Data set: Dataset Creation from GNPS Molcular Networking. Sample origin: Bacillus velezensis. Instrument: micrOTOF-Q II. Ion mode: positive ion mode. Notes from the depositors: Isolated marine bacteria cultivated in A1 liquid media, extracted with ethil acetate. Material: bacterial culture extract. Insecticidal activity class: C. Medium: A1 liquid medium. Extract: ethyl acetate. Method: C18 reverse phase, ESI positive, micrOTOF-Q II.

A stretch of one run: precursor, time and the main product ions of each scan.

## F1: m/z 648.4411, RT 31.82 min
+++ (over 20%): [637.4482, 357.3357, 313.3075, 133.0849, 117.0899]
++ (5 to 20%): [648.4390, 646.4626, 645.9614, 645.4556, 639.4194, 637.9497, 636.9489, 525.3181, 524.8240, 441.2701, 397.2399, 377.2100, 358.3370, 353.2147, 341.7766, 327.2042, 314.3148, 309.1879, 283.1742, 276.1584, 269.2816, 265.1662, 254.1410, 177.1125, 134.0865, 111.1158]

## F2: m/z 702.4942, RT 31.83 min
+++ (over 20%): [702.5017, 694.4929, 693.9894, 383.3477, 339.3225, 133.0863]
++ (5 to 20%): [700.5526, 696.4502, 694.9747, 647.5074, 573.3408, 569.3411, 568.8487, 560.3361, 503.2966, 441.2644, 398.7994, 397.2469, 376.7815, 354.7807, 354.2222, 353.2248, 340.3274, 327.1967, 317.6986, 309.1891, 295.6939, 295.2884, 283.1680, 274.1780, 265.1662, 117.0899, 111.1160, 109.0980, 95.0810]

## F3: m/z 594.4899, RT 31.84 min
+++ (over 20%): [310.3140, 289.2360, 145.1194]
++ (5 to 20%): [592.6676, 592.4443, 591.5980, 581.4330, 578.4701, 577.5795, 577.4571, 576.5678, 575.4501, 547.2188, 532.3631, 491.2907, 427.3879, 361.2820, 337.3010, 327.3417, 309.3308, 293.7339, 290.2352, 263.1448, 146.1655, 135.0814, 130.0364, 95.0766]
+ (up to 5%): [459.2790, 397.3240, 389.2223, 355.0552, 349.2155, 322.2092, 270.7013, 269.2209, 126.0664]

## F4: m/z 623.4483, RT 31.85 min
+++ (over 20%): [621.4345, 614.9415, 502.8063, 397.2410, 357.3287, 353.2183, 341.7712, 314.3084, 313.3030, 309.1904, 265.1665, 133.0849, 117.0909]
++ (5 to 20%): [615.4377, 608.3877, 507.4190, 503.3094, 494.3017, 441.2676, 419.3686, 371.2290, 363.7817, 342.2746, 327.2033, 311.7430, 295.6860, 283.1732, 177.1169]

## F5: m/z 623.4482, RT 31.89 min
+++ (over 20%): [623.4532, 614.9369, 502.8106, 397.2405, 357.3340, 353.2141, 341.7770, 313.3096, 309.1924, 265.1622, 133.0840, 117.0888]
++ (5 to 20%): [615.9308, 615.4371, 591.3597, 503.3151, 494.2979, 441.2728, 358.3340, 342.2766, 314.3082, 283.1761, 269.2778, 177.1093]

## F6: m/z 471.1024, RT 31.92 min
+++ (over 20%): [471.1010]
++ (5 to 20%): [469.3357, 311.0407, 286.0302]
+ (up to 5%): [456.3328, 455.2850, 453.4598, 437.4199, 435.2840, 429.2854, 401.2869, 389.3778, 375.2899, 349.3595, 333.3068, 320.2038, 318.0151, 309.0487, 295.1843, 288.0357, 285.0846, 283.1720, 272.2778, 269.2204, 268.0139, 221.1300, 172.1057, 166.0319, 148.0746, 145.1022, 137.0244, 122.0987, 121.0538, 116.0533, 110.0590, 105.0662]

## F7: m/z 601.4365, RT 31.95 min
+++ (over 20%): [415.2462, 397.2384, 357.3292, 353.2164, 327.2019, 314.3111, 313.3087, 309.1898, 283.1814, 269.2776, 265.1662, 133.0837, 117.0884]
++ (5 to 20%): [601.4402, 599.4394, 593.4150, 591.3453, 485.3105, 480.8058, 441.2750, 401.3617, 377.2268, 358.3407, 341.7681, 311.2260, 287.1720, 267.1786, 111.1130]

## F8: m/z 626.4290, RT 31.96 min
+++ (over 20%): [372.1035, 371.0993, 356.0694, 355.0679, 313.3064, 299.0596, 133.0852]
++ (5 to 20%): [623.9424, 615.4406, 446.1127, 445.1201, 430.0865, 429.0853, 421.2387, 397.2434, 377.2133, 373.0925, 359.0252, 358.3418, 357.3336, 357.0672, 353.2109, 327.2031, 322.2426, 314.3144, 310.1973, 309.1866, 300.0582, 297.0776, 285.0044, 283.0287, 281.0499, 267.0002, 265.1566, 123.1134, 117.0910]

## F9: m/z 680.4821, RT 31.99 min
+++ (over 20%): [680.4854, 672.4680, 671.9667, 383.3467, 339.3237, 133.0842, 117.0888, 111.1145]
++ (5 to 20%): [674.4378, 672.9674, 547.3375, 546.8364, 397.2433, 376.7978, 371.2212, 353.2158, 340.3312, 309.1885, 295.6867, 295.2959, 283.1765, 274.1821, 265.1604, 177.1142, 131.0676, 125.1293, 123.1138, 113.0574, 109.0995, 97.0964, 95.0812, 89.0538]

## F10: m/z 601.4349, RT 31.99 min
+++ (over 20%): [397.2461, 357.3325, 353.2158, 313.3084, 309.1912, 265.1658, 133.0840, 117.0880]
++ (5 to 20%): [601.4375, 593.4188, 592.9211, 591.3626, 547.3336, 503.3056, 483.2746, 472.2853, 441.2704, 419.3643, 371.2228, 358.3369, 341.7727, 327.1984, 314.3092, 269.2785, 177.1147, 134.0887, 111.1122, 89.0540]

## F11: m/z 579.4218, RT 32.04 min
+++ (over 20%): [450.2697, 397.2386, 357.3320, 353.2144, 327.1935, 313.3077, 309.1915, 299.2874, 265.1667, 133.0844, 117.0904]
++ (5 to 20%): [577.4002, 547.3124, 529.3142, 503.3058, 463.3946, 459.2725, 441.2800, 371.2226, 314.3035, 283.2620, 269.2798, 177.1103, 127.1464]

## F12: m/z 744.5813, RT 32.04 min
+++ (over 20%): [744.5776]
+ (up to 5%): [742.5536, 741.5165, 729.4444, 728.5220, 701.4015, 582.4052, 579.9395, 579.4753, 527.3069, 469.3470, 453.2468, 397.2370, 379.7876, 371.1023, 368.3184, 345.2972, 340.1827, 324.2209, 317.7122, 309.2690, 309.1822, 305.7202, 302.2741, 301.2722, 295.2242, 287.7100, 283.2067, 280.2150, 274.1555, 265.1630, 257.2477, 133.0849, 117.0978, 113.0575, 97.0925]

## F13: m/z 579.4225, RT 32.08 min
+++ (over 20%): [397.2375, 357.3328, 353.2150, 313.3106, 309.1881, 265.1646, 133.0833]
++ (5 to 20%): [547.3323, 529.3408, 503.3159, 458.7784, 450.2733, 441.2585, 415.2497, 377.2112, 358.3405, 327.1984, 314.3061, 311.2168, 283.1703, 269.2768, 177.1127, 134.0862, 117.0875, 111.1134, 89.0560]

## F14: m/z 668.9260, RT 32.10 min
+++ (over 20%): [666.4894, 660.9283, 660.4141, 653.5342, 639.4481, 627.2912, 621.4897, 615.4148, 527.3878, 459.2686, 453.1958, 415.2686, 397.2343, 383.3417, 361.2211, 355.0726, 353.2110, 341.7866, 339.3350, 315.2361, 314.2343, 310.1920, 284.3016, 283.2635, 278.1945, 262.1277, 133.0879, 117.0844, 97.0976, 95.0787]

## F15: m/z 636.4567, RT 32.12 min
+++ (over 20%): [627.9379, 383.3482, 353.2159, 339.3238, 265.1634, 133.0845, 117.0885, 111.1138, 97.0958]
++ (5 to 20%): [628.4488, 503.3061, 502.8130, 494.3041, 441.2658, 397.2383, 384.3541, 376.7920, 371.2254, 340.3241, 327.2006, 309.1915, 295.6887, 295.2988, 291.2106, 254.1406, 177.1120, 131.0683, 125.1284, 115.0726, 109.0993, 95.0811]

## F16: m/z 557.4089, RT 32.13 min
+++ (over 20%): [555.5439, 554.5443, 547.3355, 357.3313, 353.2182, 313.3063, 309.1885, 133.0839, 117.0910]
++ (5 to 20%): [529.3154, 503.3047, 460.2763, 459.2794, 441.2923, 428.2556, 397.2426, 371.2277, 327.1907, 314.3042, 311.2871, 289.2463, 283.1725, 269.2815, 267.1732, 265.1632, 111.1143]

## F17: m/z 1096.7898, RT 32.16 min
+++ (over 20%): [1096.7896]
++ (5 to 20%): [133.0911]
+ (up to 5%): [1095.0653, 1094.8109, 1090.3169, 1082.0973, 1080.7667, 1079.7719, 1073.3420, 978.7701, 902.5285, 749.8908, 695.3269, 681.8341, 663.3845, 641.6774, 626.3724, 576.2833, 526.4177, 520.1630, 458.3777, 368.2540, 361.9508, 314.3491, 313.3883, 313.3064, 290.2417, 283.1672, 177.1020, 160.1128, 131.0647, 117.0912, 115.0769, 113.0535, 97.0959, 89.0563]

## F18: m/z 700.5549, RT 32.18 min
+++ (over 20%): [700.5535]
++ (5 to 20%): [301.2683]
+ (up to 5%): [697.5453, 683.5192, 663.4184, 536.4136, 535.4136, 496.3794, 495.3918, 367.2451, 345.2970, 311.2118, 310.1965, 309.1849, 302.2758, 265.1623, 257.2408, 133.0814, 131.1056, 117.0892]

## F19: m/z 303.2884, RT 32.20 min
+++ (over 20%): [283.1264, 261.1128, 113.0570, 105.0549, 103.0813, 98.0881, 97.0986]

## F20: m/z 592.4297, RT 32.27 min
+++ (over 20%): [397.2401, 353.2156, 339.3250, 309.1930, 283.1731, 133.0842, 117.0891, 111.1151, 109.0979, 97.0957, 95.0810]
++ (5 to 20%): [564.3570, 548.3268, 547.3406, 529.3235, 459.2853, 450.7864, 450.2749, 441.2776, 437.2292, 415.2451, 383.3466, 371.2270, 327.2021, 310.3135, 295.2933, 265.1622, 177.1123, 125.1284, 123.1150]

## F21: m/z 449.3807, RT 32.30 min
+++ (over 20%): [447.3061, 435.3215, 433.2597, 432.4765, 431.3826, 429.2947, 415.3154, 413.3230, 401.1797, 400.3857, 395.3762, 388.3154, 361.1485, 343.3095, 342.8853, 340.9767, 333.2872, 314.2714, 310.0410, 307.2350, 296.2142, 285.2350, 283.2497, 279.2610, 253.0729, 142.0592, 105.0704, 98.9774]
++ (5 to 20%): [283.0790, 262.3250, 231.7357, 203.8401]

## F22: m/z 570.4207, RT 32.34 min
+++ (over 20%): [553.4025, 551.4517, 547.3237, 441.2714, 399.2415, 397.2328, 383.3395, 371.2220, 353.2223, 340.3274, 339.3234, 327.1995, 309.1952, 283.1805, 265.1675, 133.0861, 111.1166, 109.1001, 97.0970, 95.0839]
++ (5 to 20%): [568.4753, 529.3205, 485.3135, 428.7577, 428.2604, 329.3032, 277.2843, 117.0854]

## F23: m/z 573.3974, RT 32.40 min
+++ (over 20%): [570.4490, 569.3032, 560.3964, 547.3245, 518.3130, 503.2921, 481.2507, 437.2449, 429.2621, 426.3467, 425.3181, 416.2496, 397.2441, 393.1966, 385.3581, 372.2320, 353.2121, 349.1902, 335.8221, 327.1864, 309.1866, 305.1529, 283.1657, 265.1549, 137.1248, 133.0823, 123.1122, 119.0776, 111.1151, 109.0956, 97.0870, 95.0809]

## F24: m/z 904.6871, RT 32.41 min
+++ (over 20%): [899.1559, 892.6049, 891.6153, 889.6791, 888.7893, 888.6255, 790.4988, 763.5793, 693.4557, 669.5749, 668.5208, 635.4971, 605.4026, 560.4039, 526.7818, 516.3521, 500.4043, 483.3688, 466.7016, 465.3233, 448.3668, 433.3399, 424.8000, 424.2968, 420.2748, 407.3046, 399.2173, 398.1889, 386.7957, 384.2830, 366.1149, 350.2469, 323.1103, 299.0628, 291.2072, 290.2621]

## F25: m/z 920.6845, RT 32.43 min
+++ (over 20%): [905.6653, 519.1328, 445.1144, 429.0765, 372.0934, 371.0978, 359.0292, 355.0681, 299.0455]
++ (5 to 20%): [906.5483, 904.6667, 890.2421, 889.2226, 879.0223, 750.8544, 553.3705, 520.1313, 516.0645, 419.2534, 415.0424, 400.0373, 374.1002, 373.9801, 359.3383, 356.1086, 326.0486, 322.0820, 313.3159, 310.2450, 297.0861, 285.0094, 281.0656, 269.9763, 177.1134, 132.0660, 118.1081]

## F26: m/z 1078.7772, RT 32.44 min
+++ (over 20%): [1078.7804]
++ (5 to 20%): [133.0834]
+ (up to 5%): [1061.7391, 1041.8271, 914.1190, 899.7603, 895.4498, 811.4811, 779.6346, 754.4108, 678.7721, 579.9101, 485.2971, 480.3557, 448.1641, 447.1096, 389.2961, 376.2501, 373.0851, 372.1107, 371.1772, 361.0480, 358.0699, 295.9178, 281.0763, 280.1894, 165.1654, 125.1499, 123.1154, 117.0926, 115.0688, 111.1087, 110.0994, 109.0959, 97.0558, 95.0511]

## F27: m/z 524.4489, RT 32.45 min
+++ (over 20%): [522.5912, 285.2777]
++ (5 to 20%): [507.4218, 449.3727, 431.3636, 391.3426, 327.2041, 286.2760]
+ (up to 5%): [519.9031, 509.4122, 508.4244, 505.3613, 503.3042, 499.9963, 489.4206, 476.3476, 432.3567, 378.3500, 373.3300, 329.3970, 329.2976, 311.2209, 309.1892, 299.2597, 298.3384, 293.3117, 285.0694, 284.3112, 271.2566, 270.3024, 235.2811, 159.1047, 133.0789, 109.1198, 107.0778, 89.0516]

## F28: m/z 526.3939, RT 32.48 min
+++ (over 20%): [524.6052, 523.6040, 507.4111, 353.2125, 339.3236, 327.2035, 295.2977, 286.2783, 285.2757, 133.0843, 111.1143]
++ (5 to 20%): [510.4150, 509.4283, 507.5522, 503.2994, 459.2759, 445.3791, 443.4364, 441.2623, 431.3787, 415.3533, 393.2255, 391.3533, 362.2261, 329.2848, 316.3342, 309.1964, 307.1702, 289.1663, 281.2000, 119.0910, 113.1271, 109.0945, 101.0745, 95.0773, 89.0533]

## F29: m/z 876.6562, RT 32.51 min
+++ (over 20%): [471.0971]
++ (5 to 20%): [861.6398, 860.6263, 684.5284, 636.4026, 473.1048, 472.1095, 464.3905, 129.1457, 116.0541]
+ (up to 5%): [862.6653, 826.2603, 780.4861, 779.6074, 767.5320, 635.5033, 594.5139, 505.3102, 442.2727, 411.2360, 359.3321, 356.2178, 329.3394, 327.1965, 311.2872, 310.0376, 307.2672, 296.2220, 291.7352, 286.0173, 284.1803, 283.2628, 265.1589, 172.1104, 133.0788, 97.1029]

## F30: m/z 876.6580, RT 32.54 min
+++ (over 20%): [876.6597, 861.6384, 860.6337, 471.0999]
++ (5 to 20%): [862.6545, 859.6238, 473.0960, 472.0981, 441.2785, 358.3333, 314.3120, 313.7504, 313.3011, 284.7090, 133.0822]
+ (up to 5%): [873.6373, 781.9355, 764.9921, 685.5599, 635.3984, 575.3433, 534.4291, 529.8386, 513.3442, 484.2727, 445.4079, 425.3089, 398.1843, 355.2213, 328.7440, 306.7614, 265.1494, 134.0905, 117.0895, 109.0902, 87.0397]

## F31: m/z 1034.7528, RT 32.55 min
+++ (over 20%): [1034.7520]
++ (5 to 20%): [133.0757, 111.1097, 109.0993]
+ (up to 5%): [1031.7875, 1031.0809, 1030.8638, 1029.8652, 1019.7365, 1018.9017, 1017.9899, 1017.7618, 1015.4553, 1013.4811, 1012.1722, 981.6927, 902.6392, 897.5933, 879.8788, 876.6582, 861.1491, 824.7724, 753.2620, 613.5699, 601.3122, 476.7417, 465.3063, 460.0008, 451.0204, 340.3156, 270.3276, 267.1748, 117.1000, 113.0588, 112.1304, 95.0825]

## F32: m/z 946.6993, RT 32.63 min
+++ (over 20%): [946.7052, 932.6815, 931.7077, 930.6818, 885.2668, 458.2408, 384.3336, 380.3806, 339.3023, 295.2886, 263.2296, 116.0638, 110.1010]
++ (5 to 20%): [943.5280, 907.7253, 886.6838, 838.5710, 711.5464, 709.2852, 667.5869, 623.3731, 574.3355, 518.4406, 503.0070, 475.3574, 463.3694, 439.3464, 417.2725, 354.2502, 353.2371, 133.0762, 133.0349, 118.0347, 111.1207, 101.0512, 95.0873]

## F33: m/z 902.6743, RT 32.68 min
+++ (over 20%): [902.6772, 890.7191, 889.6160, 888.6439, 887.6500, 886.6331, 841.4751, 813.5243, 753.4790, 737.5390, 685.4166, 637.3315, 487.2914, 407.2887, 372.2151, 340.3236, 328.2600, 324.2586, 175.0955, 168.0520, 133.0880, 124.9998]
++ (5 to 20%): [898.7739, 885.7099, 825.5781, 765.7910, 693.5875, 693.3246, 483.3251, 382.7790, 365.1265, 321.2376, 112.1113]

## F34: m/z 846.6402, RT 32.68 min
+++ (over 20%): [822.5978, 781.4847, 722.3671, 711.5368, 648.6167, 615.3539, 610.3339, 589.3806, 551.3612, 500.5630, 471.1056, 462.3447, 446.1201, 412.3167, 396.2696, 394.7956, 393.7962, 386.7922, 381.2687, 379.8564, 366.1282, 364.7776, 355.3884, 353.0341, 342.3364, 336.2414, 329.2007, 327.7351, 321.2089, 319.7487, 316.2089, 309.2802, 299.0419, 283.2039, 281.2317, 95.0873]

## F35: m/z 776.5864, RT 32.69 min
+++ (over 20%): [776.5843]
++ (5 to 20%): [760.5546, 759.5397, 706.5704, 648.4006, 647.4424, 622.2037, 614.7175, 571.4449, 521.4331, 473.8417, 462.7844, 452.8138, 445.1344, 426.3293, 419.3175, 412.3708, 411.3563, 409.3306, 404.2616, 385.7996, 384.2736, 332.2393, 331.7221, 329.2459, 320.7494, 309.1965, 289.2450, 284.7154, 273.1963, 261.2247, 149.0936, 119.0454, 117.0915, 101.0681, 97.0686]

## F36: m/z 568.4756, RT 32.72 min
+++ (over 20%): [568.4764]
++ (5 to 20%): [403.3399, 301.2706]
+ (up to 5%): [566.4241, 565.7394, 565.6266, 565.3259, 553.4565, 551.4561, 461.3944, 421.3434, 405.3440, 404.3286, 371.2225, 364.3129, 363.3098, 361.2904, 359.3094, 346.3015, 345.3036, 327.2049, 302.2760, 287.2548, 258.2302, 257.2401, 131.1056, 129.0914, 117.1009, 113.1286, 111.1189, 89.0587]

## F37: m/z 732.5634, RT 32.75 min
+++ (over 20%): [730.5724, 729.5534, 717.4891, 716.5255, 715.5251, 697.4433, 603.3930, 600.4352, 535.4272, 522.3264, 514.3687, 497.3537, 492.2672, 467.8465, 465.3379, 463.2928, 446.8057, 445.2639, 420.3007, 407.2945, 399.2526, 360.2494, 349.2683, 347.2939, 316.2923, 302.6789, 291.2107, 283.2525, 269.2523, 255.1527, 147.0795, 117.0906, 115.0714, 101.0007, 97.0586, 94.0741]

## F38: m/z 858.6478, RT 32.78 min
+++ (over 20%): [858.6450, 843.6246, 842.6113, 133.0804]
++ (5 to 20%): [844.6624, 842.8389, 841.6307, 838.2964, 811.0079, 798.5873, 749.4454, 726.4052, 708.2447, 683.6191, 486.3072, 457.3477, 442.2887, 398.2474, 353.2098, 347.1927, 340.3493, 301.2191, 298.7423, 278.2080, 266.2319, 126.1380, 110.0983, 95.0874, 89.0562]
+ (up to 5%): [453.3449, 397.2444, 383.3601, 312.3771, 311.1860, 278.3005, 113.0572]

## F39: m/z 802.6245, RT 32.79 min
+++ (over 20%): [802.6258]
++ (5 to 20%): [718.0769, 666.1979, 635.3053, 579.4470, 455.2194, 435.3011, 418.2886, 411.3725, 335.7480, 322.7482, 309.2043, 306.7195, 291.7284, 291.2283, 285.2047, 283.0558, 270.7057, 270.3033, 269.1943, 171.1845, 101.0580, 95.0413, 94.0549]
+ (up to 5%): [799.1826, 733.5312, 723.9847, 620.3925, 574.3931, 565.5139, 558.4200, 453.2858, 401.9882, 368.2243, 367.2133, 331.8460]

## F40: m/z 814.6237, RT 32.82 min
+++ (over 20%): [814.6187, 798.6007]
++ (5 to 20%): [799.5992, 797.5988]
+ (up to 5%): [812.2583, 808.0941, 800.5941, 797.8622, 711.9331, 710.5482, 615.5657, 548.3481, 547.3325, 485.2946, 384.3480, 383.3401, 375.2560, 371.2127, 353.2205, 342.3300, 340.3258, 339.3203, 327.2097, 323.2523, 309.1892, 300.6936, 283.1744, 142.0904, 133.0837, 131.0645, 117.0843, 116.0750, 115.0735, 111.1298, 99.0701, 97.0952]
